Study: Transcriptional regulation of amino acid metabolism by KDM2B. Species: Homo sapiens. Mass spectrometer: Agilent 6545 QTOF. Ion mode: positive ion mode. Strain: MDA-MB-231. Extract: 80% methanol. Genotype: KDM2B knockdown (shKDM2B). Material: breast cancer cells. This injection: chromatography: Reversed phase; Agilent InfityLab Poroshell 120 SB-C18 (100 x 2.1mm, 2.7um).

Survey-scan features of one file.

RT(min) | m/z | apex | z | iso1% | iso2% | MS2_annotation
1.80 | 189.123 | 2.2e6 | 1 | 9 | - |
1.81 | 210.060 | 2.7e7 | 1 | 7 | 2 |
1.81 | 215.016 | 9.0e6 | 1 | 6 | 1 |
1.81 | 171.149 | 3.8e6 | - | - | - | C9H19N2O+
1.81 | 193.034 | 2.4e6 | - | - | - | Citric acid, C6H8O7 [M+H]+
1.81 | 129.018 | 2.0e6 | - | - | - |
1.81 | 508.002 | 1.6e6 | - | - | - |
1.81 | 147.028 | 1.4e6 | - | - | - |
1.84 | 123.055 | 4.8e7 | 1 | 7 | - |
1.85 | 249.090 | 3.6e6 | - | - | - |
1.86 | 470.144 | 2.5e7 | 1 | 18 | 3 |
1.87 | 492.125 | 1.6e6 | 1 | 19 | - |
1.89 | 170.081 | 6.3e7 | - | - | - |
1.89 | 152.070 | 2.7e6 | 1 | 10 | - |
1.93 | 156.077 | 1.8e6 | - | - | - | C6H10N3O2+
1.94 | 174.160 | 4.0e6 | - | - | - |
1.94 | 274.091 | 3.5e6 | 1 | 12 | 2 |
1.95 | 424.102 | 8.0e6 | 1 | 17 | 3 |
1.96 | 203.102 | 1.9e6 | - | - | - | C8H15N2O4+
1.98 | 130.050 | 2.7e8 | 1 | 6 | 1 |
1.98 | 259.092 | 4.4e7 | 1 | 11 | 1 | C10H15N2O6+
1.98 | 152.032 | 2.0e7 | 1 | 5 | - |
1.98 | 84.045 | 1.2e7 | 1 | 5 | - |
1.98 | 281.074 | 1.0e7 | 1 | 10 | 1 |
1.98 | 175.107 | 1.6e6 | 1 | 8 | - | C7H15N2O3+
2.01 | 162.076 | 1.9e6 | - | - | - | C6H12NO4+
2.03 | 312.067 | 2.6e6 | 1 | 11 | 8 |
2.08 | 307.082 | 9.4e7 | 2 | 25 | - |
2.08 | 613.160 | 2.8e7 | 1 | 26 | 10 |
2.08 | 190.071 | 2.3e7 | 1 | 8 | 1 | C7H12NO5+
2.08 | 308.081 | 7.1e6 | 2 | 24 | - |
2.08 | 212.052 | 5.6e6 | 1 | 10 | - | C7H11NNaO5+
2.08 | 235.128 | 3.5e6 | 1 | 10 | 1 |
2.08 | 401.116 | 3.1e6 | 1 | 16 | 2 |
2.08 | 172.060 | 2.0e6 | - | - | - |
2.10 | 113.035 | 4.7e6 | - | - | - |
2.10 | 245.076 | 4.2e6 | 1 | 11 | 1 |
2.12 | 230.186 | 4.9e6 | 1 | 13 | 1 |
2.14 | 219.134 | 8.7e6 | 1 | 10 | - | C9H19N2O4+
2.14 | 210.043 | 1.8e6 | 1 | 7 | - | C6H12NO5S+
2.17 | 322.077 | 9.8e6 | 1 | 12 | 2 | C11H16NO10+
2.17 | 437.133 | 1.5e6 | 1 | 17 | 3 |
2.27 | 385.128 | 5.4e6 | 1 | 16 | 4 | S-adenosylhomocysteine, C14H20N6O5S [M+H]+
2.27 | 401.123 | 3.1e6 | 1 | 16 | 4 |
2.27 | 260.196 | 2.9e6 | 1 | 13 | - | C12H26N3O3+
2.27 | 193.067 | 1.8e6 | 2 | 12 | - |
2.27 | 201.065 | 1.6e6 | 2 | 14 | - |
2.27 | 320.091 | 1.5e6 | 1 | 15 | - |
2.28 | 182.081 | 2.1e8 | 1 | 10 | - |
2.28 | 165.054 | 2.0e7 | 1 | 9 | - |
2.28 | 136.076 | 1.7e7 | 1 | 9 | - | C8H10NO+
2.28 | 363.154 | 8.6e6 | 1 | 19 | 3 | C18H23N2O6+
2.28 | 123.044 | 6.4e6 | 1 | 7 | - |
2.28 | 204.063 | 4.8e6 | 1 | 10 | - |
2.28 | 119.049 | 2.9e6 | - | - | - |
2.28 | 147.044 | 2.8e6 | 1 | 10 | - | C9H7O2+
2.28 | 344.133 | 2.2e6 | 1 | 18 | 2 |
2.28 | 91.054 | 1.9e6 | 1 | 9 | - |
2.28 | 95.049 | 1.6e6 | - | - | - |
2.30 | 296.072 | 3.5e6 | 1 | 9 | 9 |
2.33 | 413.417 | 1.2e7 | 1 | 31 | - |
2.33 | 322.106 | 2.9e6 | 1 | 11 | 4 |
2.34 | 338.101 | 5.8e6 | 1 | 12 | 4 | C11H20N3O7S+
2.35 | 388.109 | 6.7e6 | 2 | 32 | - |
2.35 | 132.065 | 3.1e6 | - | - | - |
2.55 | 132.102 | 4.6e8 | 1 | 6 | - |
2.55 | 86.097 | 8.1e7 | 1 | 6 | - |
2.55 | 263.195 | 4.4e6 | 1 | 14 | - | C12H27N2O4+
2.55 | 154.083 | 3.1e6 | 1 | 7 | - |
2.60 | 218.138 | 1.2e7 | 1 | 11 | - |
2.63 | 268.103 | 4.7e6 | 1 | 9 | 1 |
2.64 | 198.087 | 4.5e6 | - | - | - | C8H12N3O3+
2.73 | 154.083 | 3.1e6 | 1 | 7 | - |
2.74 | 132.102 | 4.9e8 | 1 | 6 | - |
2.74 | 86.097 | 5.3e7 | 1 | 7 | - |
2.74 | 263.195 | 4.5e6 | 1 | 13 | - | C12H27N2O4+
2.75 | 380.111 | 3.3e6 | 1 | 15 | 4 |
2.89 | 284.098 | 3.6e6 | 1 | 10 | 1 | C10H14N5O5+
2.89 | 322.105 | 1.9e6 | 1 | 12 | 4 |
2.89 | 146.081 | 1.4e6 | - | - | - |
2.92 | 137.045 | 1.7e7 | 1 | 6 | - |
2.92 | 269.088 | 1.7e7 | 1 | 10 | 1 | C10H12N4O5 [M+H]+
2.92 | 314.145 | 2.6e6 | 1 | 13 | - |
3.02 | 294.154 | 3.8e6 | 1 | 14 | - |
3.07 | 150.968 | 1.4e6 | - | - | - |
3.13 | 194.048 | 2.9e6 | 1 | 6 | - | C6H12NO4S+
3.14 | 261.144 | 1.6e6 | - | - | - |
3.26 | 203.138 | 2.1e6 | - | - | - |
3.34 | 181.987 | 2.1e6 | - | - | - |
3.53 | 144.048 | 1.4e6 | - | - | - |
3.54 | 162.058 | 1.6e6 | - | - | - |
3.97 | 331.164 | 1.0e7 | 1 | 18 | 2 | Phenylalanine, C9H11NO2 [2M+H]+
3.97 | 149.060 | 2.4e6 | 1 | 9 | - |
3.97 | 107.049 | 1.8e6 | 1 | 11 | - |
3.98 | 166.086 | 4.7e8 | 1 | 10 | - |
3.98 | 120.081 | 1.1e8 | 1 | 10 | - | C8H10N+
3.98 | 103.055 | 1.1e7 | 1 | 8 | - |
3.98 | 131.049 | 2.2e6 | - | - | - |
3.98 | 188.068 | 2.1e6 | 1 | 11 | - |
3.98 | 297.029 | 1.4e6 | 1 | 15 | - |
4.18 | 328.138 | 2.9e6 | 1 | 15 | 2 |
4.19 | 376.567 | 1.4e6 | 3 | 58 | - |
4.26 | 219.134 | 2.8e6 | 1 | 11 | - | Serylleucine, C9H18N2O4 [M+H]+
4.28 | 232.154 | 2.7e7 | 1 | 13 | 1 | C11H22NO4+
4.29 | 246.144 | 3.2e6 | - | - | - |
4.46 | 237.123 | 2.2e6 | 1 | 12 | - | C12H17N2O3+
4.50 | 220.118 | 1.1e8 | 1 | 10 | 1 |
4.50 | 203.138 | 7.8e6 | 1 | 10 | - |
4.50 | 265.175 | 3.5e6 | 1 | 12 | - |
4.50 | 291.172 | 3.0e6 | 1 | 14 | 2 |
4.50 | 246.114 | 1.9e6 | 1 | 8 | - |
4.54 | 100.076 | 1.5e6 | - | - | - |
4.61 | 233.149 | 3.2e6 | 1 | 10 | - |
4.62 | 247.128 | 3.4e6 | 1 | 10 | - |
4.63 | 195.122 | 1.9e6 | 1 | 8 | - |
4.65 | 261.144 | 5.5e6 | 1 | 12 | 1 |
4.99 | 152.128 | 1.8e6 | - | - | - | C6H18NO3+
5.06 | 253.118 | 1.8e6 | 1 | 13 | - | C12H16N2O4 [M+H]+
5.08 | 280.129 | 1.7e6 | 1 | 12 | 1 | C13H18N3O4+
5.21 | 205.097 | 8.7e7 | 1 | 12 | 1 |
5.21 | 188.070 | 2.9e7 | 1 | 13 | - |
5.21 | 409.187 | 2.6e6 | 1 | 24 | 3 | C22H25N4O4+
5.21 | 146.117 | 2.1e6 | 1 | 7 | - |
5.27 | 159.112 | 1.7e6 | 1 | 8 | - |
5.28 | 133.079 | 1.6e6 | - | - | - |
5.29 | 175.090 | 2.6e6 | 1 | 7 | 5 |
5.31 | 88.076 | 6.3e6 | 1 | 5 | - |
5.34 | 237.123 | 2.3e6 | 1 | 12 | - | C12H17N2O3+
5.37 | 208.063 | 2.4e6 | 1 | 8 | - |
5.39 | 298.096 | 1.7e7 | 1 | 12 | 4 | 5'-methylthioadenosine, C11H15N5O3S [M+H]+
5.41 | 314.091 | 2.9e6 | 1 | 12 | 4 |
5.42 | 267.133 | 2.2e6 | 1 | 15 | - | C13H19N2O4+
5.46 | 135.101 | 1.8e6 | - | - | - |
5.51 | 295.129 | 4.1e6 | 1 | 15 | 1 |
5.66 | 246.169 | 2.8e6 | 1 | 12 | - |
5.66 | 261.144 | 2.1e6 | - | - | - | gamma-Glutamylleucine, C11H20N2O5 [M+H]+
5.72 | 231.170 | 5.4e6 | 1 | 12 | - | C11H23N2O3+
5.86 | 173.028 | 1.8e6 | - | - | - |
5.87 | 132.102 | 2.9e6 | - | - | - |
5.87 | 130.159 | 2.3e6 | 1 | 9 | - |
5.87 | 97.065 | 2.1e6 | 1 | 7 | - |
5.87 | 180.102 | 1.9e6 | - | - | - |
5.89 | 115.075 | 2.3e7 | 1 | 7 | - |
5.89 | 163.976 | 6.3e6 | - | - | - |
5.89 | 196.002 | 6.0e6 | 1 | 4 | - |
5.89 | 157.133 | 1.7e6 | - | - | - |
5.94 | 261.144 | 3.1e6 | - | - | - | gamma-Glutamylleucine, C11H20N2O5 [M+H]+
5.99 | 114.092 | 5.7e6 | - | - | - |
6.02 | 180.065 | 1.6e6 | - | - | - |
6.11 | 335.105 | 2.4e6 | 1 | 17 | 4 |
6.28 | 442.147 | 2.2e6 | 1 | 22 | 3 | folic acid, C19H19N7O6 [M+H]+
6.30 | 653.306 | 1.9e6 | 2 | 63 | - |
6.30 | 300.201 | 1.9e6 | 1 | 13 | - | C12H26O7 [M+NH4]+
6.31 | 275.159 | 3.3e6 | 1 | 12 | - | C12H23N2O5+
6.38 | 454.248 | 6.7e6 | 2 | 46 | - |
6.39 | 234.133 | 2.2e7 | 1 | 11 | 1 | C10H20NO5+
6.39 | 305.187 | 1.8e6 | - | - | - |
6.54 | 265.154 | 4.1e6 | 1 | 16 | 1 |
6.67 | 194.081 | 4.1e6 | 1 | 10 | - | C10H11NO3 [M+H]+
6.67 | 239.138 | 2.2e6 | 1 | 13 | - | C12H19N2O3+
6.77 | 318.190 | 1.5e6 | 1 | 18 | - |
6.87 | 245.185 | 2.1e6 | 1 | 13 | - |
6.89 | 344.227 | 5.2e6 | 1 | 14 | 2 | C14H30O8 [M+NH4]+
6.92 | 329.149 | 2.1e6 | 1 | 21 | 2 |
6.96 | 149.117 | 2.2e6 | 1 | 7 | - |
6.99 | 113.096 | 1.8e6 | - | - | - |
7.20 | 301.187 | 2.1e6 | 2 | 27 | - |
7.26 | 245.185 | 8.2e6 | 1 | 14 | 1 |
7.42 | 388.254 | 8.4e6 | 1 | 17 | 3 | C16H34O9 [M+NH4]+
7.60 | 950.291 | 2.0e6 | 1 | 8 | - |
7.60 | 950.490 | 1.8e6 | 1 | 4 | - |
7.60 | 950.089 | 1.6e6 | 1 | 28 | - |
7.77 | 646.626 | 2.3e6 | - | - | - |
7.77 | 904.872 | 2.2e6 | 1 | 8 | - |
7.77 | 565.923 | 2.1e6 | - | - | - |
7.77 | 905.072 | 1.9e6 | - | - | - |
7.77 | 754.227 | 1.8e6 | - | - | - |
7.77 | 646.770 | 1.8e6 | - | - | - |
7.77 | 646.481 | 1.7e6 | 1 | 4 | - |
7.77 | 904.671 | 1.7e6 | 1 | 27 | - |
7.77 | 565.798 | 1.5e6 | 2 | 47 | - |
7.77 | 754.061 | 1.5e6 | 3 | 99 | - |
7.77 | 905.272 | 1.4e6 | - | - | - |
7.77 | 1130.839 | 1.4e6 | 1 | 23 | - |
7.77 | 646.912 | 1.4e6 | - | - | - |
7.78 | 566.048 | 1.8e6 | - | - | - |
7.79 | 948.086 | 2.6e6 | 1 | 10 | - |
7.79 | 948.287 | 2.3e6 | 1 | 7 | - |
7.79 | 677.638 | 1.7e6 | - | - | - |
7.79 | 592.933 | 1.6e6 | - | - | - |
7.79 | 677.493 | 1.5e6 | - | - | - |
7.79 | 677.349 | 1.5e6 | 1 | 7 | - |
7.79 | 948.488 | 1.5e6 | - | - | - |
7.79 | 593.057 | 1.4e6 | - | - | - |
7.80 | 947.885 | 1.9e6 | 1 | 31 | - |
7.80 | 394.197 | 1.8e6 | 1 | 22 | - |
7.80 | 790.240 | 1.8e6 | 1 | 6 | - |
7.80 | 790.075 | 1.4e6 | 3 | 125 | - |
7.83 | 335.105 | 4.4e7 | 1 | 18 | 4 | Penicillin G, C16H18N2O4S [M+H]+
7.89 | 432.280 | 8.4e6 | 1 | 19 | 4 |
